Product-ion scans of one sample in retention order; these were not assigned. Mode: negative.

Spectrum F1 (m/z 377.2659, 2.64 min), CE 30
59.014 = 100

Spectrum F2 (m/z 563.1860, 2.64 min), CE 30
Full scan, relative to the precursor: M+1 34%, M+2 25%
531.178 = 100
527.164 = 100

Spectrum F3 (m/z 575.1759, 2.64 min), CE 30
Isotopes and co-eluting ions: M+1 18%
302.987 = 100
539.215 = 32
210.941 = 15
531.170 = 14
267.004 = 10
154.918 = 9
284.986 = 8
503.181 = 8
503.233 = 5

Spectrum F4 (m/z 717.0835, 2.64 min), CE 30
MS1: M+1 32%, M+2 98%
643.149 = 100
681.173 = 17
607.176 = 13
108.901 = 8
645.133 = 8

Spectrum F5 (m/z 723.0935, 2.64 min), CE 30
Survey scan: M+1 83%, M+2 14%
629.156 = 100
687.119 = 81
665.134 = 57
687.180 = 35
643.154 = 22
687.142 = 12
92.929 = 9

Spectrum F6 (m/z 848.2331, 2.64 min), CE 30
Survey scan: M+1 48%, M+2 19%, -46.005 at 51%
607.190 = 100
804.272 = 99
804.246 = 74
196.061 = 65
798.544 = 49
166.044 = 22
607.168 = 21

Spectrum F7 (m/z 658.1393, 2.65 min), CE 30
658.148 = 100
622.171 = 80
578.192 = 14
599.135 = 14
547.167 = 11
563.156 = 11
546.177 = 8
548.169 = 4
546.134 = 4
547.142 = 4
590.127 = 3
518.150 = 3
614.146 = 3
608.369 = 3
606.399 = 3
590.173 = 3
578.237 = 3
140.016 = 2

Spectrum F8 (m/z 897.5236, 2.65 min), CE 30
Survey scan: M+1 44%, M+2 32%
897.533 = 100
861.550 = 2
607.332 = 1
633.355 = 1

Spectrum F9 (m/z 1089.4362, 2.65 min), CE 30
1089.426 = 100
897.546 = 44
897.518 = 27
481.258 = 10
861.564 = 4

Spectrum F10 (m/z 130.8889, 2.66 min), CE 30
130.890 = 100
59.017 = 2

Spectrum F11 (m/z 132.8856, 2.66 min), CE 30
132.888 = 100
97.933 = 18
97.928 = 9

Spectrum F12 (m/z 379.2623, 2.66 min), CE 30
324.947 = 100

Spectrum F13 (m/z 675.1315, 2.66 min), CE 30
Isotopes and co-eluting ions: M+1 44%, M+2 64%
639.157 = 100
675.135 = 77
563.133 = 65
639.209 = 26
487.201 = 23
595.192 = 17
595.246 = 13
595.152 = 10
535.171 = 9
637.140 = 9
637.164 = 7
536.163 = 6
639.126 = 3
639.137 = 3

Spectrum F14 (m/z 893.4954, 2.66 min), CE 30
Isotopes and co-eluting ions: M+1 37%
893.494 = 100
857.481 = 9
379.123 = 4

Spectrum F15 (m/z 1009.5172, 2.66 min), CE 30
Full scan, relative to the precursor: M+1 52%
1009.529 = 100
973.583 = 3
971.535 = 1
397.120 = 1
1006.323 = 1
973.528 = 1

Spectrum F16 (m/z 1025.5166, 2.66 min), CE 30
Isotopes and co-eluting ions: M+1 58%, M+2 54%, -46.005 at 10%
1025.523 = 100
1009.518 = 6
971.544 = 3
397.128 = 2
1007.479 = 1
315.203 = 1
971.505 = 1
681.346 = 1
669.330 = 1
315.183 = 1
989.534 = 1
415.131 = 1
415.147 = 1
301.220 = 1

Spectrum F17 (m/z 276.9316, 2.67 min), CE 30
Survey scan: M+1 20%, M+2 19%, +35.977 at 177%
258.921 = 100
240.919 = 51
144.873 = 8

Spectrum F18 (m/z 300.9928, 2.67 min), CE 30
248.985 = 100

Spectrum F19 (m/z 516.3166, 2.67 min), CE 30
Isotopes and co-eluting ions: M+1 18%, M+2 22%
466.329 = 100
462.980 = 5
444.940 = 3

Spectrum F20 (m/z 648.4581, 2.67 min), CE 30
648.455 = 100
534.173 = 19
201.148 = 18
610.184 = 15
464.303 = 7
446.300 = 4
532.152 = 3
464.318 = 1
327.208 = 1
327.228 = 1
566.184 = 1

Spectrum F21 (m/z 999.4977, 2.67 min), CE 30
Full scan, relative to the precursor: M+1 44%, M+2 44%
999.504 = 100
945.531 = 14
415.140 = 4
687.338 = 4
830.579 = 3
673.323 = 3
275.200 = 2
943.473 = 2
315.194 = 2
289.173 = 2
961.504 = 1
945.480 = 1
812.580 = 1
289.190 = 1

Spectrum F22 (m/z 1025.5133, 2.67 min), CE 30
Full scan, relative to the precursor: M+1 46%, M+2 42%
1025.521 = 100
971.536 = 6
673.326 = 3
397.137 = 2
315.198 = 2
289.166 = 2
415.137 = 2
989.528 = 1
955.543 = 1

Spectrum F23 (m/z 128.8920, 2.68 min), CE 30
128.893 = 100

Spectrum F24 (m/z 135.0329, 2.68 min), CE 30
92.025 = 100
65.015 = 78
99.925 = 36
66.009 = 22
108.037 = 14
93.029 = 8
107.036 = 8
133.014 = 3
68.030 = 3
69.022 = 2

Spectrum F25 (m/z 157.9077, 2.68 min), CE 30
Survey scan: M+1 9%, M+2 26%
61.989 = 100

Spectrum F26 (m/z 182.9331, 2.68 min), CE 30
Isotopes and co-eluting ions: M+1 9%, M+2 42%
61.989 = 100
136.932 = 19
152.930 = 15
122.915 = 5

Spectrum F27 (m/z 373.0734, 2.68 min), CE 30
337.126 = 100
166.012 = 99
164.071 = 58
251.124 = 58
275.047 = 56
189.071 = 56
147.053 = 44
245.124 = 36
141.068 = 27
46.998 = 19
99.056 = 18
172.044 = 18

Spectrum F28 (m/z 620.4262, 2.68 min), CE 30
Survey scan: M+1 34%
620.427 = 100
201.147 = 29
327.231 = 14
546.330 = 8
418.259 = 7
283.239 = 5
436.265 = 5
436.292 = 4
527.231 = 4
527.263 = 4
173.116 = 2
59.015 = 2
236.118 = 1
218.106 = 1
201.168 = 1

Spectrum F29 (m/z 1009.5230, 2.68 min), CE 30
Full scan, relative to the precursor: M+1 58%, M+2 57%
1009.530 = 100
973.539 = 2
397.124 = 1
620.436 = 1

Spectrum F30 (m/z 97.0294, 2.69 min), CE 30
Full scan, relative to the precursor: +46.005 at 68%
60.996 = 100

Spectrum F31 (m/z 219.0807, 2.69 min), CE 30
152.926 = 100
182.932 = 28
180.926 = 24
79.957 = 12
70.029 = 9
122.918 = 7
138.915 = 5
43.002 = 4

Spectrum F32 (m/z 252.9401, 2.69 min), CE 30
198.954 = 100
180.947 = 28
43.000 = 22

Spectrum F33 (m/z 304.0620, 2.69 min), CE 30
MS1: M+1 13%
142.969 = 100

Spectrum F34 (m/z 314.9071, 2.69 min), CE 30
146.864 = 100
260.919 = 89
144.871 = 83

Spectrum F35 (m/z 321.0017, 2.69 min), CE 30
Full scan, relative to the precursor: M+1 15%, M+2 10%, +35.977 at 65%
144.872 = 100
130.888 = 38

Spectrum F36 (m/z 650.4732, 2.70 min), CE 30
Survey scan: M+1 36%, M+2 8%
650.469 = 100
614.231 = 22
201.148 = 9
357.998 = 4
538.208 = 2
614.272 = 1

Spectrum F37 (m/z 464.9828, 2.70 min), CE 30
196.035 = 100
195.974 = 40
140.969 = 38
197.043 = 30
78.957 = 24
248.979 = 22
258.913 = 20
404.254 = 18
303.973 = 16
267.273 = 15
197.979 = 13
404.267 = 12
142.968 = 9
166.029 = 8
144.966 = 4

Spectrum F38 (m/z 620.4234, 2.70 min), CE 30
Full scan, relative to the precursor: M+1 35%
620.423 = 100
201.148 = 37
546.347 = 16
327.232 = 16
283.236 = 5
173.115 = 2
418.273 = 2
436.285 = 2
546.311 = 1
59.015 = 1
501.281 = 1
140.973 = 1

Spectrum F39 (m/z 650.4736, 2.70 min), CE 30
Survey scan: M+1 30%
650.477 = 100
201.146 = 46
614.226 = 41
466.317 = 10
614.195 = 5
357.990 = 3
620.429 = 2
327.217 = 1

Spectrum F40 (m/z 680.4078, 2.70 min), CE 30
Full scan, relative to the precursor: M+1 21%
628.418 = 100
409.309 = 77
628.447 = 24
411.321 = 19
630.419 = 16
628.387 = 8
622.434 = 8

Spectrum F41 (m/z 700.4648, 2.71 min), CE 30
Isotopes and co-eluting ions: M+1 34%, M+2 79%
650.480 = 100
650.457 = 76
650.514 = 5
201.145 = 4

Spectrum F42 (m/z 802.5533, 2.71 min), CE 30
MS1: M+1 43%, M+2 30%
802.558 = 100
752.556 = 43
784.542 = 33
784.583 = 9
750.527 = 3
466.331 = 3
785.167 = 2
303.229 = 1
303.216 = 1

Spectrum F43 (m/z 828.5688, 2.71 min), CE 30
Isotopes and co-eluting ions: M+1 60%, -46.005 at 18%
828.561 = 100
778.560 = 71
778.598 = 27
810.551 = 18
754.602 = 10
802.563 = 9
365.267 = 7
810.577 = 7
810.517 = 3

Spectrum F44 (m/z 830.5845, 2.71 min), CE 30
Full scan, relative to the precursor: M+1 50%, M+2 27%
830.591 = 100
812.577 = 29
780.597 = 10
780.568 = 5
365.269 = 2
778.540 = 1
778.571 = 1
303.225 = 1
828.582 = 1

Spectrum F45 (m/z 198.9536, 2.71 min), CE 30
43.002 = 100
116.927 = 52

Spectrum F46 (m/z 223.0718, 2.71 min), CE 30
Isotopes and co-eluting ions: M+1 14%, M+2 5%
128.894 = 100
156.921 = 97
154.923 = 52
66.001 = 8

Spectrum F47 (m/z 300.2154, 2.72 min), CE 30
74.023 = 100
198.990 = 98
180.987 = 94
96.961 = 46

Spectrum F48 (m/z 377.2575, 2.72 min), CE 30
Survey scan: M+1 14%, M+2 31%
283.265 = 100
123.079 = 25
65.999 = 24

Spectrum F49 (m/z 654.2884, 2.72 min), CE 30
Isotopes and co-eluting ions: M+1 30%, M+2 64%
92.926 = 100
130.888 = 95
618.222 = 77
618.183 = 52
616.231 = 52
618.158 = 34
604.284 = 34
130.894 = 16

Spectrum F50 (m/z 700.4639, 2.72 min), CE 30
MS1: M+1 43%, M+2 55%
650.471 = 100
201.149 = 5
466.322 = 4
700.463 = 4
650.430 = 3

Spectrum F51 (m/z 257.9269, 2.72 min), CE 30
239.922 = 100

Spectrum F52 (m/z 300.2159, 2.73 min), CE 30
138.970 = 100
96.960 = 49
70.946 = 36
198.983 = 20

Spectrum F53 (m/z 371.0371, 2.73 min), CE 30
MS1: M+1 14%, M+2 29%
275.039 = 100
112.991 = 12
59.013 = 11
97.031 = 5

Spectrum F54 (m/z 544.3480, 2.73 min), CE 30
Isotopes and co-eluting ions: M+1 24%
494.356 = 100
492.335 = 13
494.303 = 5
142.972 = 4
193.976 = 4

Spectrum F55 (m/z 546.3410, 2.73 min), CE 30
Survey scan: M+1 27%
327.228 = 100
494.355 = 96
283.243 = 43
510.206 = 29
236.119 = 23
218.097 = 22
218.108 = 16
275.200 = 15
142.972 = 11
201.857 = 8
496.367 = 4
485.113 = 4
59.012 = 3

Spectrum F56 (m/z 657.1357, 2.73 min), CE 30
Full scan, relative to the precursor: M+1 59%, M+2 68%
657.140 = 100
545.143 = 9
621.167 = 7
562.147 = 6
621.150 = 4
577.161 = 3
562.128 = 3
655.411 = 2
577.180 = 2
546.167 = 2
577.253 = 2
577.228 = 2
547.164 = 1
546.146 = 1
519.177 = 1
94.924 = 1

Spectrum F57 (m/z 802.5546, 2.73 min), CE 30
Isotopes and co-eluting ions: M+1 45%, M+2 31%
802.551 = 100
784.547 = 37
752.561 = 17
750.552 = 4
365.255 = 3
785.571 = 2
752.622 = 2
347.246 = 2
628.442 = 1
436.288 = 1
303.229 = 1

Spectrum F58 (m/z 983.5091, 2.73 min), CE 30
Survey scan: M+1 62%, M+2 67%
983.512 = 100
947.548 = 1
929.542 = 1
291.193 = 1
784.558 = 1
671.306 = 1
947.519 = 1

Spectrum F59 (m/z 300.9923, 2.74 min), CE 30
59.016 = 100

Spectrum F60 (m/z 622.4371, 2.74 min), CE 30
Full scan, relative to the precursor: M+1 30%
622.438 = 100
201.153 = 18
548.345 = 12
438.282 = 8
328.225 = 7
201.140 = 5
248.980 = 5
327.228 = 4
173.114 = 1

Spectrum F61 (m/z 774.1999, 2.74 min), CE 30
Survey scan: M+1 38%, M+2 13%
662.162 = 100
645.148 = 44
738.238 = 32
736.233 = 18
671.505 = 9
661.172 = 7
736.195 = 6
736.214 = 6
688.372 = 6
671.522 = 6
630.133 = 5
738.203 = 4
130.890 = 3

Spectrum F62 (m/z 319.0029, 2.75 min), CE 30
144.873 = 100
138.982 = 98

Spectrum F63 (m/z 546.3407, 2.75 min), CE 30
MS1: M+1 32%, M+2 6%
327.231 = 100
494.371 = 98
494.351 = 78
283.244 = 59
510.196 = 54
546.348 = 52
496.365 = 49
218.108 = 44
236.114 = 40
510.046 = 33
218.097 = 22
236.125 = 11
72.994 = 3

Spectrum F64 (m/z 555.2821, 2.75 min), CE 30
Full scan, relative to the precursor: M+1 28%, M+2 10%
555.285 = 100
225.007 = 1

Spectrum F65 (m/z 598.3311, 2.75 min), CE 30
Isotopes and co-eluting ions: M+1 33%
555.285 = 100
327.230 = 59
546.339 = 50
218.103 = 11
548.352 = 10
283.242 = 8
329.244 = 4
328.236 = 4

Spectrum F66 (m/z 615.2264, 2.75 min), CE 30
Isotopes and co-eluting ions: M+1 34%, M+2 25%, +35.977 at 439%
615.227 = 100
358.986 = 36
555.286 = 23
557.277 = 9
557.303 = 6
565.363 = 4
577.266 = 3
284.946 = 3
579.265 = 2
546.344 = 2
359.021 = 2
356.982 = 2
212.934 = 1

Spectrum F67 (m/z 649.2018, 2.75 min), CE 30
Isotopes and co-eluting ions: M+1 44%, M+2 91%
613.229 = 100
356.985 = 14

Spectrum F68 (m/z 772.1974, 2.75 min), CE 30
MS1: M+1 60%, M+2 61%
660.162 = 100
736.225 = 56
643.150 = 32
628.142 = 18
623.178 = 17
613.229 = 15
624.177 = 5
686.360 = 4
686.386 = 4
658.063 = 4
613.264 = 4
607.173 = 4
660.215 = 3
660.471 = 3
642.157 = 2

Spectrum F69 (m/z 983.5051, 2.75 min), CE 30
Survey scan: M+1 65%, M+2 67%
983.512 = 100
947.538 = 2
980.377 = 1
671.284 = 1
947.485 = 1
947.557 = 1

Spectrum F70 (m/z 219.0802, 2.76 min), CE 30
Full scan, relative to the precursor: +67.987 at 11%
152.929 = 100
79.956 = 97
182.939 = 38
180.920 = 31
59.013 = 18

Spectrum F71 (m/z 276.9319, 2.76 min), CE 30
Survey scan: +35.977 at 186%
240.913 = 100
258.916 = 93
258.932 = 83
222.995 = 58
135.030 = 45

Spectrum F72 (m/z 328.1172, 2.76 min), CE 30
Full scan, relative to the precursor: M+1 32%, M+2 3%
164.074 = 100
147.042 = 95
176.068 = 62
70.949 = 26

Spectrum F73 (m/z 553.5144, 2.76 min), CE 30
553.270 = 100
553.624 = 1
553.480 = 1

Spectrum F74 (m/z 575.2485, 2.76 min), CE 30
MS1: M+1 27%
575.245 = 100
553.272 = 14
539.230 = 4

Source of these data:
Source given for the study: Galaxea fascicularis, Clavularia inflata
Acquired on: ABI Sciex 6600 TripleTOF
Preparation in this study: Frozen holobiont ground, extracted with methanol/acetonitrile/water (2:2:1), dried, reconstituted in acetonitrile/water; HILIC (BEH Amide) LC-MS/MS on TripleTOF 6600, IDA, positive and negative modes.
This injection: material: whole coral holobiont; treatment: control (27 °C); method: HILIC, negative mode; time: 72 h
Title: Lineage-Specific Thermal Tolerance Mechanisms in Stony and Soft Corals: Insights from Photophysiology and Metabolomics
Accession: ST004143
